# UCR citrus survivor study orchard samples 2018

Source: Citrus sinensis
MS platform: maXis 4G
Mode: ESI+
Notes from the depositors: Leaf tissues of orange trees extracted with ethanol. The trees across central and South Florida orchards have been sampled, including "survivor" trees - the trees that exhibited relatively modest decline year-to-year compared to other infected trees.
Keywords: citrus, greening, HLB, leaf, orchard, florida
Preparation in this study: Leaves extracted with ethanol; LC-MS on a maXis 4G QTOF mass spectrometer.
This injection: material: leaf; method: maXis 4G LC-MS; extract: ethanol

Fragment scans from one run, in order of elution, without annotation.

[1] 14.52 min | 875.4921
1) 875.4937 = 100
2) 329.0253 = 16
3) 313.2732 = 11
4) 374.9875 = 11
5) 605.2407 = 9
6) 606.2305 = 9
7) 597.2584 = 8
8) 315.2273 = 7
9) 208.9928 = 6
10) 270.9943 = 6
11) 617.1699 = 6
12) 534.3386 = 5
13) 184.8947 = 5
14) 276.0054 = 5
15) 567.2275 = 5
16) 873.0770 = 5
17) 166.9762 = 5
18) 389.2007 = 5

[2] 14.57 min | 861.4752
1) 861.4766 = 100
2) 605.2337 = 17
3) 583.2485 = 12
4) 329.0278 = 11
5) 270.9848 = 6
6) 606.2363 = 5
7) 584.2535 = 3
8) 226.9532 = 3
9) 330.0286 = 2
10) 607.2364 = 2
11) 288.9944 = 2
12) 272.9816 = 2
13) 198.9662 = 1
14) 608.2669 = 1
15) 158.9594 = 1
16) 228.9741 = 1
17) 858.2192 = 1
18) 585.2553 = 1

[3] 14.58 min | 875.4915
1) 875.4941 = 100
2) 605.2344 = 18
3) 329.0281 = 17
4) 597.2667 = 10
5) 270.9890 = 9
6) 598.2650 = 7
7) 606.2459 = 6
8) 226.9508 = 5
9) 200.9502 = 5
10) 158.9640 = 4
11) 336.9276 = 4
12) 811.4674 = 3
13) 873.4389 = 3
14) 315.2274 = 2
15) 873.6843 = 2
16) 745.4753 = 2
17) 540.8936 = 2
18) 605.2873 = 2

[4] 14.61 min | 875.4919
1) 875.4907 = 100
2) 873.4370 = 22
3) 631.2287 = 18
4) 374.9893 = 17
5) 329.0302 = 16
6) 314.9694 = 16
7) 605.2383 = 16
8) 597.2784 = 14
9) 313.2734 = 13
10) 613.2133 = 12
11) 226.9506 = 12
12) 270.9827 = 11
13) 315.2349 = 11
14) 376.9897 = 10
15) 598.2742 = 10
16) 635.2006 = 10
17) 314.2738 = 9
18) 606.2383 = 9

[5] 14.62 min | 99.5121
1) 97.0096 = 100
2) 88.0040 = 94
3) 78.9994 = 43
4) 98.0059 = 41
5) 89.0048 = 18
6) 93.0596 = 10

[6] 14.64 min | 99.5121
1) 97.0095 = 100
2) 88.0045 = 51
3) 98.0064 = 39
4) 89.0018 = 11
5) 78.9974 = 10
6) 83.9969 = 5
7) 79.9965 = 4
8) 96.0091 = 4
9) 87.0044 = 2
10) 90.0032 = 2
11) 92.9476 = 2
12) 84.9975 = 2
13) 93.0073 = 2
14) 88.0762 = 1

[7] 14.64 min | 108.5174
1) 87.0051 = 100
2) 96.0099 = 60
3) 97.0083 = 34
4) 98.0132 = 19
5) 88.0039 = 15
6) 77.9994 = 11
7) 83.9987 = 6
8) 86.0089 = 6
9) 92.0787 = 6
10) 97.9969 = 6
11) 84.9458 = 3

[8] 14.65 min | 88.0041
1) 78.0001 = 100
2) 85.0060 = 100
3) 81.9394 = 41
4) 77.0002 = 38

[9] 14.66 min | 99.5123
1) 97.0094 = 100
2) 88.0041 = 49
3) 98.0063 = 27
4) 89.0009 = 19
5) 78.9995 = 17
6) 87.0040 = 13
7) 83.9970 = 6
8) 96.0099 = 6
9) 77.9979 = 4
10) 79.9979 = 4
11) 84.9961 = 2
12) 97.1284 = 1
13) 94.0005 = 1

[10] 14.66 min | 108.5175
1) 87.0041 = 100
2) 96.0089 = 65
3) 97.0080 = 15
4) 105.0160 = 13
5) 82.9954 = 9
6) 99.0122 = 8
7) 86.0064 = 7
8) 77.9988 = 6
9) 95.0114 = 6
10) 88.0029 = 5
11) 98.0125 = 5
12) 99.9448 = 4
13) 77.0013 = 4
14) 106.0132 = 2
15) 104.9477 = 2
16) 104.0181 = 2
17) 87.0422 = 2
18) 86.9741 = 2

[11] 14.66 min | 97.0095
1) 87.0039 = 100
2) 97.0091 = 53
3) 77.9998 = 37
4) 85.0076 = 26
5) 75.9676 = 18
6) 87.9550 = 17
7) 79.9958 = 15
8) 88.0041 = 14
9) 95.0124 = 14
10) 79.0006 = 13

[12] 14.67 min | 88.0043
1) 77.9978 = 100
2) 82.9953 = 31
3) 86.0070 = 31
4) 85.0104 = 23
5) 81.9373 = 15
6) 88.0052 = 11
7) 82.0746 = 7

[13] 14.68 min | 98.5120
1) 87.0039 = 100
2) 97.0091 = 92
3) 96.0093 = 87
4) 88.0044 = 70
5) 77.9977 = 23
6) 86.0043 = 15
7) 82.9963 = 13
8) 90.9489 = 4
9) 89.9422 = 4

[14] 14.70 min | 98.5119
1) 87.0048 = 100
2) 96.0099 = 88
3) 77.9990 = 27
4) 97.0093 = 24
5) 88.0041 = 23
6) 90.9467 = 6
7) 82.9960 = 6
8) 86.0075 = 5
9) 90.0239 = 3
10) 86.0547 = 3
11) 78.9987 = 2
12) 81.9340 = 2
13) 86.9325 = 2
14) 88.9506 = 2
15) 87.0685 = 2

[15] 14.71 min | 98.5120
1) 87.0041 = 100
2) 96.0092 = 95
3) 97.0082 = 18
4) 77.9988 = 16
5) 82.9967 = 9
6) 88.0041 = 6
7) 93.0034 = 3
8) 86.9331 = 3
9) 90.9492 = 3
10) 88.0201 = 3
11) 90.9901 = 2
12) 79.0182 = 2
13) 78.9953 = 2

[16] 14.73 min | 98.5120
1) 87.0043 = 100
2) 96.0094 = 79
3) 77.9987 = 27
4) 97.0093 = 16
5) 82.9976 = 13
6) 86.0074 = 4
7) 88.0042 = 4
8) 90.9470 = 3
9) 88.0211 = 3
10) 90.0063 = 3
11) 92.0002 = 2
12) 82.9436 = 2
13) 77.0007 = 2
14) 95.0081 = 1

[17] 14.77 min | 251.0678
1) 251.0692 = 100
2) 131.0873 = 9
3) 117.9969 = 8
4) 220.9020 = 8
5) 180.9151 = 8
6) 234.0747 = 8
7) 221.0432 = 8
8) 107.0498 = 8
9) 168.9950 = 8
10) 206.0468 = 8
11) 213.0734 = 8
12) 242.8922 = 8
13) 209.9343 = 7
14) 220.8031 = 7
15) 140.8853 = 6
16) 233.1463 = 6
17) 241.0538 = 6
18) 223.8851 = 6

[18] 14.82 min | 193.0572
1) 161.0340 = 100
2) 143.0253 = 77
3) 170.0417 = 76
4) 128.9499 = 56
5) 179.0460 = 50
6) 193.0596 = 47
7) 134.0169 = 42
8) 182.0476 = 40
9) 135.0437 = 39
10) 152.0336 = 34
11) 175.0412 = 32
12) 160.0233 = 30
13) 184.0575 = 30
14) 123.9631 = 29
15) 133.0633 = 21
16) 108.9608 = 21
17) 183.0798 = 21
18) 150.9543 = 20

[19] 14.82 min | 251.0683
1) 251.0651 = 100
2) 226.9232 = 16
3) 241.0472 = 13
4) 224.9471 = 11
5) 115.9618 = 11
6) 189.1058 = 8
7) 125.9931 = 7
8) 113.9669 = 7
9) 150.9876 = 7
10) 205.0564 = 6
11) 186.8744 = 6
12) 219.0676 = 6
13) 206.0229 = 6
14) 236.0447 = 6
15) 190.9160 = 6
16) 84.9633 = 6
17) 97.0977 = 6
18) 174.8971 = 6

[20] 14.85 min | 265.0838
1) 213.0608 = 100
2) 159.0321 = 99
3) 229.0838 = 92
4) 200.0496 = 76
5) 204.8702 = 64
6) 217.8594 = 64
7) 246.0629 = 64
8) 156.0359 = 59
9) 208.9922 = 58
10) 242.8690 = 58
11) 83.0499 = 57
12) 196.9907 = 57
13) 255.0713 = 57
14) 210.0733 = 54
15) 149.0143 = 51
16) 222.0820 = 49
17) 134.0564 = 47
18) 195.0371 = 47

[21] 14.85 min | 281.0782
1) 281.0760 = 100
2) 229.0902 = 22
3) 241.8835 = 18
4) 257.8947 = 17
5) 213.9058 = 17
6) 200.8668 = 16
7) 231.9044 = 15
8) 141.0561 = 15
9) 182.0561 = 14
10) 235.0000 = 14
11) 255.9744 = 14
12) 238.8305 = 13
13) 261.0691 = 13
14) 237.9837 = 13
15) 258.0725 = 13
16) 121.0300 = 12
17) 98.9762 = 12
18) 232.9351 = 11

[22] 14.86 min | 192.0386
1) 128.9523 = 100
2) 192.0384 = 50
3) 185.0610 = 43
4) 146.9637 = 41
5) 172.0258 = 40
6) 188.0406 = 30
7) 170.9735 = 27
8) 164.9833 = 25
9) 123.9685 = 23
10) 134.0084 = 20
11) 162.1055 = 19
12) 97.9922 = 18
13) 136.9360 = 18
14) 151.9632 = 18
15) 126.9551 = 17
16) 132.9629 = 16
17) 158.9581 = 16
18) 151.0126 = 15

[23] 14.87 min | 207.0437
1) 84.9590 = 100
2) 143.9967 = 62
3) 187.0350 = 56
4) 125.9865 = 43
5) 128.9496 = 36
6) 200.0469 = 27
7) 180.0512 = 20
8) 184.9604 = 16
9) 185.0618 = 16
10) 149.0849 = 14
11) 179.0278 = 14
12) 200.9942 = 14
13) 98.1336 = 13
14) 91.0532 = 13
15) 175.8697 = 13
16) 146.9601 = 12
17) 127.8613 = 12
18) 193.0550 = 12

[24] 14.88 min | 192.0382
1) 128.9478 = 100
2) 172.0254 = 90
3) 131.9734 = 75
4) 164.9892 = 75
5) 146.9626 = 55
6) 190.0364 = 53
7) 167.9794 = 53
8) 192.0354 = 47
9) 168.0240 = 42
10) 171.0427 = 42
11) 186.0656 = 40
12) 150.9684 = 29
13) 136.9341 = 29
14) 125.9325 = 28
15) 189.0554 = 28
16) 148.0468 = 27
17) 174.9004 = 27
18) 160.0172 = 26

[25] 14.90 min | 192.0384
1) 192.0378 = 100
2) 128.9494 = 85
3) 189.0570 = 62
4) 146.9629 = 44
5) 164.9825 = 39
6) 172.0259 = 38
7) 177.0337 = 31
8) 181.0333 = 27
9) 185.0611 = 27
10) 123.9676 = 24
11) 128.0607 = 21
12) 148.9869 = 20
13) 167.9620 = 19
14) 190.0632 = 17
15) 175.0375 = 17
16) 156.9934 = 16
17) 190.0325 = 16
18) 131.9733 = 15

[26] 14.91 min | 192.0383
1) 128.9508 = 100
2) 192.0379 = 54
3) 185.0589 = 51
4) 164.9897 = 43
5) 172.0251 = 42
6) 146.9586 = 41
7) 181.0332 = 36
8) 123.9647 = 32
9) 151.9418 = 28
10) 170.9715 = 26
11) 150.0102 = 25
12) 159.9687 = 24
13) 152.9590 = 22
14) 84.9566 = 21
15) 149.9408 = 21
16) 168.0300 = 19
17) 165.0233 = 19
18) 180.0417 = 19

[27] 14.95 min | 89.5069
1) 87.0041 = 100
2) 77.9994 = 38
3) 86.0070 = 10
4) 88.0045 = 8
5) 81.9364 = 6
6) 81.9977 = 3
7) 76.9998 = 2
8) 79.9961 = 2
9) 82.9981 = 2
10) 82.9364 = 2
11) 79.0178 = 1

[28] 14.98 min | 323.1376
1) 281.0811 = 100
2) 282.0820 = 26
3) 297.1122 = 25
4) 239.0709 = 22
5) 271.0968 = 19
6) 299.0894 = 17
7) 211.0741 = 13
8) 285.1126 = 11
9) 229.0917 = 11
10) 241.0501 = 11
11) 228.0780 = 10
12) 314.0895 = 9
13) 311.1309 = 8
14) 267.0573 = 8
15) 321.1589 = 7
16) 276.8926 = 7
17) 206.9690 = 7
18) 255.0647 = 7

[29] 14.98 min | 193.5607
1) 185.0598 = 100
2) 192.0392 = 89
3) 128.9498 = 39
4) 172.0265 = 29
5) 175.0438 = 24
6) 170.0418 = 23
7) 184.0552 = 22
8) 135.0449 = 20
9) 189.0488 = 18
10) 173.0517 = 16
11) 155.0852 = 16
12) 163.0211 = 14
13) 171.0247 = 14
14) 182.0532 = 14
15) 190.0335 = 14
16) 152.0316 = 13
17) 133.0401 = 11
18) 191.9734 = 11

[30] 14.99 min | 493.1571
1) 265.0847 = 100
2) 251.0707 = 29
3) 267.0977 = 28
4) 266.0876 = 18
5) 268.1020 = 10
6) 252.0718 = 7
7) 213.0536 = 6
8) 245.1126 = 5
9) 285.1102 = 5
10) 243.0844 = 3
11) 269.0804 = 3
12) 185.0604 = 3
13) 170.0493 = 3
14) 386.1041 = 3
15) 200.0480 = 2
16) 229.0849 = 2
17) 142.0826 = 2
18) 203.1787 = 2

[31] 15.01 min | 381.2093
1) 313.1446 = 100
2) 371.1063 = 49
3) 213.0546 = 48
4) 381.2062 = 46
5) 257.0839 = 44
6) 214.0582 = 27
7) 229.0832 = 26
8) 285.0447 = 23
9) 271.1012 = 21
10) 243.1019 = 21
11) 211.0756 = 19
12) 212.0816 = 19
13) 259.0051 = 17
14) 362.1044 = 15
15) 351.0638 = 14
16) 245.0823 = 14
17) 331.0522 = 14
18) 346.8736 = 13

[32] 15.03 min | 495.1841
1) 265.0849 = 100
2) 267.1016 = 41
3) 251.0697 = 35
4) 266.0907 = 18
5) 269.0831 = 8
6) 268.1076 = 7
7) 213.0555 = 7
8) 252.0705 = 5
9) 378.1052 = 3
10) 285.1149 = 3
11) 283.1012 = 3
12) 380.1168 = 2
13) 185.0602 = 2
14) 317.0175 = 2
15) 268.0754 = 2
16) 379.0893 = 2
17) 211.0758 = 2
18) 342.8678 = 2
